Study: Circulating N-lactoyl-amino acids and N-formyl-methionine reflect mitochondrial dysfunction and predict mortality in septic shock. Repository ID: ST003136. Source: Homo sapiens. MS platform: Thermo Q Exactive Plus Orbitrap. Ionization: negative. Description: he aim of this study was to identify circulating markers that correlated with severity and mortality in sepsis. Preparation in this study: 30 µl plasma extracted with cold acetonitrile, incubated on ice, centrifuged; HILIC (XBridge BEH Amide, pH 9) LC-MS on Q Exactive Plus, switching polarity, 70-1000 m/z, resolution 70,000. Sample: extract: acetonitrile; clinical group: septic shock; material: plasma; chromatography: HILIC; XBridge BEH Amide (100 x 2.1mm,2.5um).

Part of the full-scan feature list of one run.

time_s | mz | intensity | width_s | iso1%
246 | 103.040 | 1.7e7 | 3 | -
246 | 105.047 | 4.0e6 | 5 | -
246 | 277.074 | 2.6e6 | 8 | 10
246 | 87.045 | 1.7e6 | 6 | -
246 | 263.092 | 1.6e6 | 7 | -
246 | 402.104 | 1.4e6 | 5 | 16
246 | 131.035 | 1.3e6 | 7 | -
246 | 204.048 | 1.1e6 | 7 | -
247 | 92.035 | 4.5e8 | 7 | 0
247 | 89.025 | 2.8e8 | 7 | 3
247 | 164.072 | 6.6e7 | 8 | 10
247 | 190.052 | 3.8e7 | 7 | 4
247 | 193.062 | 2.9e7 | 7 | -
247 | 187.042 | 1.3e7 | 7 | 7
247 | 189.056 | 8.7e6 | 7 | -
247 | 192.066 | 7.0e6 | 7 | 5
247 | 264.089 | 6.4e6 | 7 | 6
247 | 261.079 | 4.3e6 | 7 | 8
247 | 280.084 | 3.6e6 | 8 | 9
247 | 186.046 | 3.2e6 | 7 | 9
247 | 256.103 | 1.8e6 | 7 | -
247 | 90.019 | 1.6e6 | 7 | -
247 | 147.045 | 1.5e6 | 8 | 11
247 | 428.157 | 1.3e6 | 7 | 14
247 | 253.093 | 1.2e6 | 7 | 10
247 | 224.022 | 1.1e6 | 7 | -
247 | 279.087 | 1.0e6 | 7 | -
248 | 199.038 | 1.7e7 | 9 | 7
248 | 223.082 | 1.7e7 | 8 | 8
248 | 215.033 | 7.9e6 | 9 | 6
248 | 279.099 | 6.7e6 | 6 | 12
248 | 163.061 | 3.2e6 | 8 | 20
248 | 328.151 | 1.9e6 | 6 | 13
249 | 204.068 | 1.0e7 | 7 | 4
249 | 201.058 | 7.5e6 | 7 | 7
249 | 104.044 | 4.1e6 | 6 | -
249 | 203.071 | 2.7e6 | 7 | -
249 | 200.061 | 2.0e6 | 6 | -
249 | 215.073 | 1.1e6 | 8 | -
251 | 280.071 | 1.2e6 | 6 | -
253 | 197.808 | 2.9e6 | 9 | -
253 | 195.811 | 2.1e6 | 9 | -
253 | 290.068 | 1.6e6 | 5 | -
253 | 199.805 | 1.5e6 | 11 | -
253 | 287.058 | 1.0e6 | 5 | -
254 | 189.041 | 5.6e7 | 6 | 8
254 | 116.072 | 2.5e6 | 6 | 5
254 | 133.051 | 2.4e6 | 7 | 5
255 | 130.087 | 1.1e8 | 7 | 0
255 | 811.824 | 8.9e6 | 8 | 20
255 | 131.091 | 7.1e6 | 7 | 3
255 | 73.030 | 2.8e6 | 7 | 2
256 | 88.041 | 2.1e6 | 5 | -
257 | 775.847 | 9.8e6 | 7 | 19
257 | 541.266 | 4.1e6 | 7 | 30
257 | 126.905 | 2.1e6 | 13 | -
257 | 835.868 | 1.8e6 | 7 | 23
257 | 575.171 | 1.1e6 | 8 | 30
260 | 243.062 | 1.7e7 | 9 | 10
260 | 959.870 | 1.1e6 | 9 | 27
260 | 574.092 | 1.0e6 | 11 | 23
262 | 183.016 | 9.8e6 | 10 | 5
262 | 218.103 | 3.7e6 | 6 | 10
262 | 244.083 | 1.0e6 | 5 | 8
263 | 119.035 | 3.5e7 | 12 | 5
263 | 613.359 | 1.3e6 | 7 | 37
263 | 244.094 | 1.3e6 | 7 | 12
264 | 149.046 | 6.8e6 | 8 | 6
267 | 128.072 | 2.2e6 | 7 | 7
269 | 160.062 | 1.1e7 | 7 | 7
270 | 144.067 | 1.2e7 | 6 | 7
270 | 151.061 | 8.1e6 | 7 | 6
270 | 133.051 | 3.6e6 | 6 | 6
270 | 187.038 | 3.4e6 | 7 | 5
270 | 256.060 | 3.2e6 | 10 | 9
270 | 260.024 | 2.8e6 | 7 | -
270 | 311.116 | 1.9e6 | 5 | 11
270 | 83.025 | 1.0e6 | 41 | -
272 | 116.035 | 2.8e6 | 7 | 4
272 | 130.051 | 1.3e6 | 7 | 5
273 | 148.044 | 4.7e6 | 6 | -
273 | 279.089 | 4.2e6 | 6 | 10
273 | 75.009 | 2.6e6 | 8 | 2
273 | 278.093 | 1.1e6 | 6 | 11
274 | 119.035 | 3.0e7 | 8 | -
274 | 144.030 | 5.5e6 | 7 | 5
274 | 311.062 | 2.6e6 | 5 | -
274 | 247.063 | 1.7e6 | 5 | 9
275 | 126.020 | 3.1e6 | 7 | 6
275 | 258.075 | 2.1e6 | 8 | 9
276 | 151.007 | 1.6e7 | 8 | 4
276 | 402.105 | 7.5e6 | 12 | 18
276 | 171.041 | 6.2e6 | 6 | 7
276 | 129.019 | 1.1e6 | 8 | 5
277 | 394.029 | 8.2e6 | 7 | 15
277 | 350.039 | 6.1e6 | 7 | 13
277 | 454.050 | 4.9e6 | 7 | 16
277 | 239.025 | 4.1e6 | 7 | 9
277 | 539.139 | 1.0e6 | 7 | 28
281 | 209.057 | 1.2e6 | 12 | 10
283 | 142.087 | 1.6e6 | 7 | 8
285 | 432.115 | 6.9e6 | 8 | 19
286 | 165.005 | 1.1e7 | 11 | 5
286 | 171.041 | 6.0e6 | 7 | 7
287 | 182.032 | 9.3e7 | 11 | 5
287 | 180.067 | 2.4e7 | 7 | 10
287 | 139.026 | 1.2e7 | 9 | 4
287 | 183.029 | 1.7e6 | 11 | 5
287 | 339.056 | 1.0e6 | 9 | 13
288 | 96.021 | 2.5e6 | 11 | 3
288 | 387.053 | 1.5e6 | 9 | 12
289 | 367.105 | 7.4e6 | 29 | 14
289 | 366.109 | 2.0e6 | 29 | -
289 | 101.025 | 1.3e6 | 9 | -
290 | 103.040 | 1.5e6 | 22 | -
290 | 146.082 | 1.4e6 | 5 | 6
292 | 116.072 | 9.5e7 | 7 | 0
292 | 146.046 | 7.1e6 | 9 | 8
292 | 199.969 | 5.7e6 | 7 | 4
292 | 117.075 | 5.1e6 | 7 | 3
292 | 92.035 | 4.6e6 | 7 | -
292 | 329.029 | 1.1e6 | 7 | -
293 | 193.018 | 1.6e6 | 14 | 5
293 | 134.895 | 1.0e6 | 9 | -
294 | 124.007 | 4.2e7 | 16 | -
294 | 128.035 | 3.2e7 | 7 | 6
294 | 271.004 | 2.7e6 | 7 | 4
294 | 126.003 | 1.9e6 | 16 | -
294 | 249.022 | 1.9e6 | 6 | -
294 | 83.025 | 1.1e6 | 16 | -
296 | 105.019 | 3.4e6 | 5 | -
297 | 293.069 | 1.5e6 | 6 | 9
297 | 308.099 | 1.4e6 | 16 | -
299 | 92.035 | 5.2e6 | 5 | -
299 | 169.062 | 1.4e6 | 9 | -
301 | 89.025 | 1.4e7 | 6 | -
301 | 105.019 | 1.2e7 | 9 | 4
301 | 160.062 | 2.4e6 | 6 | 6
301 | 261.029 | 2.2e6 | 7 | 5
301 | 111.020 | 2.0e6 | 3 | 8
301 | 103.004 | 1.5e6 | 23 | -
301 | 142.051 | 1.4e6 | 7 | -
301 | 128.072 | 1.3e6 | 7 | -
301 | 360.097 | 1.3e6 | 8 | 14
301 | 82.954 | 1.1e6 | 26 | -
302 | 114.056 | 2.1e7 | 7 | 5
302 | 71.014 | 1.1e7 | 3 | -
302 | 141.017 | 8.2e6 | 37 | 4
302 | 74.024 | 7.2e6 | 3 | -
302 | 180.034 | 3.4e6 | 8 | 5
302 | 131.035 | 3.1e6 | 3 | -
303 | 92.035 | 2.9e7 | 5 | -
303 | 217.048 | 2.7e7 | 8 | 6
303 | 287.052 | 8.4e6 | 6 | 13
303 | 175.072 | 7.9e6 | 6 | 7
303 | 294.120 | 5.1e6 | 5 | 16
303 | 184.098 | 5.0e6 | 8 | 10
303 | 220.050 | 4.6e6 | 15 | -
303 | 177.041 | 4.6e6 | 13 | 7
303 | 132.067 | 3.9e6 | 6 | -
303 | 300.140 | 2.6e6 | 5 | -
303 | 236.060 | 2.5e6 | 6 | -
303 | 187.072 | 2.1e6 | 6 | -
303 | 163.025 | 1.8e6 | 14 | -
303 | 351.141 | 1.8e6 | 6 | 14
303 | 369.121 | 1.7e6 | 13 | 14
303 | 171.078 | 1.6e6 | 7 | 9
303 | 364.162 | 1.6e6 | 8 | 17
303 | 360.131 | 1.5e6 | 7 | 30
303 | 304.071 | 1.3e6 | 8 | 7
303 | 242.052 | 1.1e6 | 10 | -
303 | 296.135 | 1.1e6 | 6 | -
304 | 181.072 | 9.6e7 | 7 | 6
304 | 113.024 | 3.3e7 | 6 | -
304 | 223.050 | 2.2e7 | 15 | -
304 | 373.125 | 6.8e6 | 16 | 8
304 | 241.093 | 1.5e6 | 7 | -
304 | 222.047 | 1.5e6 | 15 | -
304 | 259.013 | 1.3e6 | 6 | -
304 | 199.098 | 1.3e6 | 5 | -
304 | 228.099 | 1.1e6 | 6 | -
306 | 132.030 | 5.4e7 | 7 | 5
306 | 543.281 | 6.7e6 | 6 | 31
306 | 191.056 | 2.2e6 | 6 | -
306 | 533.160 | 1.7e6 | 7 | 27
306 | 312.094 | 1.7e6 | 8 | 10
307 | 215.033 | 1.2e8 | 15 | 6
307 | 221.053 | 6.7e7 | 15 | -
307 | 119.035 | 3.1e7 | 12 | 5
307 | 114.020 | 7.2e6 | 7 | 5
307 | 299.098 | 2.8e6 | 6 | 10
307 | 305.119 | 1.4e6 | 6 | -
308 | 149.046 | 7.1e7 | 9 | 5
308 | 92.035 | 3.6e7 | 9 | -
308 | 118.041 | 2.2e7 | 8 | -
308 | 74.024 | 1.8e7 | 10 | -
308 | 155.046 | 1.4e7 | 9 | 6
308 | 228.082 | 3.6e6 | 12 | -
308 | 90.019 | 3.5e6 | 8 | -
308 | 196.073 | 2.7e6 | 6 | -
